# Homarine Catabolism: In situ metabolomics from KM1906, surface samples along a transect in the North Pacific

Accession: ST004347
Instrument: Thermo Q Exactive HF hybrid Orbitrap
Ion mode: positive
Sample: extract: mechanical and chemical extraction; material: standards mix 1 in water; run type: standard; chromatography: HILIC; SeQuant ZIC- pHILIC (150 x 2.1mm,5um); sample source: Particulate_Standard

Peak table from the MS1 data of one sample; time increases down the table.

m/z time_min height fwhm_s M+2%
141.091 18.86 2.7e4 8 -
199.169 18.88 4.6e4 14 -
343.154 18.88 3.1e4 25 -
122.687 18.88 2.9e4 20 -
73.532 18.89 1.2e5 109 -
142.048 18.89 4.8e4 30 -
188.924 18.89 3.6e4 35 -
327.001 18.89 3.5e4 16 -
502.916 18.89 3.3e4 30 -
99.988 18.89 3.3e4 10 -
123.396 18.89 3.2e4 7 -
203.007 18.89 2.9e4 15 -
84.081 18.89 2.9e4 14 -
155.107 18.91 2.9e4 25 -
116.953 18.91 2.7e4 11 -
304.248 18.91 2.5e4 11 -
93.045 18.91 2.4e4 7 -
151.097 18.91 2.4e4 15 -
397.972 18.92 3.6e4 12 -
603.895 18.92 2.9e4 8 -
108.058 18.92 2.4e4 16 -
438.998 18.94 5.1e4 5 -
96.056 18.94 3.2e4 25 -
73.077 18.94 2.6e4 8 -
142.061 18.94 2.6e4 7 -
215.019 18.95 4.2e4 27 -
241.155 18.95 3.9e4 21 -
211.097 18.95 2.7e4 7 -
65.012 18.95 2.5e4 5 -
142.002 18.97 9.5e4 66 -
153.033 18.97 2.7e4 7 -
187.126 18.97 2.6e4 12 -
157.123 18.97 2.6e4 12 -
289.985 18.98 3.2e4 12 -
199.181 19.00 4.6e4 113 -
102.029 19.00 2.9e4 59 -
102.128 19.01 3.4e4 13 -
197.995 19.01 2.6e4 14 -
94.544 19.03 5.3e4 20 -
329.965 19.03 3.2e4 43 -
228.019 19.04 2.8e4 14 -
153.091 19.04 2.6e4 19 -
60.058 19.06 1.1e5 27 -
112.076 19.06 3.1e4 5 -
137.056 19.06 2.5e4 14 -
227.239 19.07 3.1e4 8 -
271.275 19.09 3.5e4 51 -
73.066 19.10 3.4e4 22 -
169.122 19.10 3.0e4 57 -
198.185 19.10 2.8e4 10 -
62.983 19.10 2.8e4 24 -
177.026 19.10 2.4e4 6 -
73.532 19.12 1.0e5 23 -
230.065 19.12 3.8e4 21 -
272.970 19.12 3.6e4 37 -
104.050 19.12 2.6e4 12 -
503.913 19.13 3.6e4 25 -
143.107 19.13 2.5e4 5 -
227.243 19.15 4.5e4 40 -
167.107 19.15 4.0e4 22 -
274.274 19.18 3.3e4 43 -
98.990 19.18 2.5e4 12 -
254.999 19.18 2.5e4 9 -
145.028 19.21 2.6e4 14 -
77.039 19.22 7.0e4 14 -
424.264 19.22 2.8e4 27 -
211.097 19.22 2.6e4 7 -
151.112 19.22 2.5e4 14 -
71.030 19.27 3.0e4 12 -
96.056 19.28 5.3e4 21 -
85.052 19.28 4.3e4 20 -
159.022 19.28 4.2e4 12 -
84.056 19.28 3.4e4 24 -
336.326 19.28 3.3e4 21 -
99.988 19.28 3.3e4 34 -
106.038 19.28 3.3e4 11 -
198.185 19.28 3.1e4 8 -
360.181 19.28 2.8e4 17 -
316.000 19.28 2.4e4 6 -
120.056 19.30 4.4e4 24 -
243.017 19.30 3.3e4 30 -
199.054 19.30 3.0e4 30 -
164.137 19.30 2.8e4 10 -
462.148 19.30 2.4e4 13 -
144.031 19.31 3.5e4 43 -
497.919 19.31 3.1e4 34 -
208.967 19.31 3.0e4 19 -
141.091 19.33 3.4e4 21 -
173.081 19.33 3.1e4 15 -
394.007 19.33 3.0e4 8 -
234.134 19.33 2.8e4 13 -
213.078 19.34 3.5e4 68 -
144.138 19.34 2.8e4 19 -
175.990 19.34 2.7e4 5 -
177.026 19.34 2.5e4 9 -
88.113 19.36 6.6e4 4 -
159.008 19.36 3.6e4 21 -
397.972 19.36 2.9e4 15 -
102.128 19.36 2.8e4 31 -
230.065 19.36 2.6e4 24 -
216.095 19.38 8.1e4 65 -
118.123 19.38 4.0e4 86 -
190.050 19.38 3.7e4 24 -
219.990 19.38 3.2e4 54 -
171.138 19.38 2.8e4 33 -
98.990 19.38 2.5e4 12 -
100.087 19.38 2.4e4 5 -
96.053 19.39 2.7e4 22 -
101.028 19.41 5.8e4 46 -
107.086 19.41 3.7e4 24 -
290.269 19.41 3.2e4 73 -
153.091 19.41 3.1e4 11 -
98.985 19.42 3.7e4 17 -
191.958 19.42 3.5e4 16 -
241.155 19.42 3.4e4 19 -
211.097 19.42 3.1e4 18 -
141.014 19.42 3.0e4 18 -
159.065 19.44 3.6e4 82 -
289.985 19.44 3.4e4 39 -
99.067 19.44 3.3e4 24 -
128.019 19.44 3.1e4 10 -
167.107 19.44 2.9e4 15 -
178.023 19.44 2.8e4 25 -
98.978 19.45 4.4e4 64 -
169.122 19.45 3.3e4 24 -
77.039 19.47 7.0e4 15 -
123.396 19.47 2.7e4 5 -
103.552 19.47 2.6e4 10 -
97.077 19.48 3.0e4 49 -
98.991 19.48 2.5e4 9 -
502.915 19.48 2.5e4 10 -
164.137 19.50 2.6e4 10 -
87.056 19.50 2.5e4 26 -
100.040 19.50 2.5e4 17 -
83.038 19.51 8.4e4 6 -
242.996 19.51 2.5e4 10 -
133.967 19.53 3.2e4 14 -
62.983 19.53 2.7e4 13 -
181.123 19.53 2.5e4 9 -
416.979 19.54 4.1e4 39 -
262.050 19.54 3.0e4 5 -
161.013 19.54 2.6e4 11 -
498.917 19.54 2.5e4 10 -
73.066 19.54 2.4e4 12 -
239.964 19.56 3.5e4 79 -
191.958 19.56 2.9e4 16 -
142.048 19.57 5.0e4 24 -
106.038 19.57 3.1e4 23 -
145.028 19.57 2.7e4 14 -
187.126 19.57 2.7e4 18 -
370.991 19.59 3.6e4 59 -
199.054 19.59 3.3e4 14 -
102.536 19.59 3.0e4 13 -
99.971 19.59 2.4e4 16 -
139.123 19.60 3.0e4 13 -
183.036 19.60 3.0e4 42 -
191.164 19.60 2.7e4 15 -
315.999 19.60 2.5e4 8 -
125.096 19.60 2.4e4 26 -
227.248 19.62 4.8e4 25 -
327.001 19.62 3.2e4 5 -
159.065 19.62 3.1e4 21 -
278.995 19.62 3.1e4 14 -
397.972 19.62 2.8e4 14 -
100.087 19.62 2.6e4 10 -
394.007 19.62 2.6e4 28 -
212.165 19.62 2.5e4 10 -
206.934 19.62 2.4e4 26 -
336.326 19.63 3.1e4 10 -
241.155 19.63 2.4e4 10 -
77.039 19.65 7.0e4 10 -
272.970 19.65 3.0e4 19 -
196.961 19.66 3.3e4 13 -
101.060 19.66 2.6e4 12 -
183.102 19.68 2.5e4 10 -
229.199 19.68 2.5e4 5 -
123.112 19.68 2.4e4 12 -
392.288 19.69 4.8e4 38 -
499.952 19.69 4.1e4 113 -
251.985 19.69 3.7e4 21 -
188.924 19.71 3.8e4 55 -
91.030 19.71 3.4e4 20 -
89.060 19.71 2.9e4 18 -
360.181 19.71 2.8e4 5 -
173.081 19.71 2.4e4 7 -
60.058 19.72 9.7e4 27 -
134.999 19.72 9.0e4 114 -
190.050 19.72 3.4e4 16 -
197.995 19.72 3.3e4 38 -
174.993 19.72 2.5e4 14 -
225.984 19.72 2.4e4 25 -
98.990 19.74 2.4e4 17 -
412.948 19.75 3.2e4 11 -
178.023 19.75 2.9e4 7 -
123.396 19.75 2.9e4 34 -
241.999 19.75 2.6e4 7 -
239.128 19.75 2.6e4 6 -
144.139 19.75 2.5e4 11 -
230.140 19.77 2.6e4 14 -
141.091 19.77 2.5e4 12 -
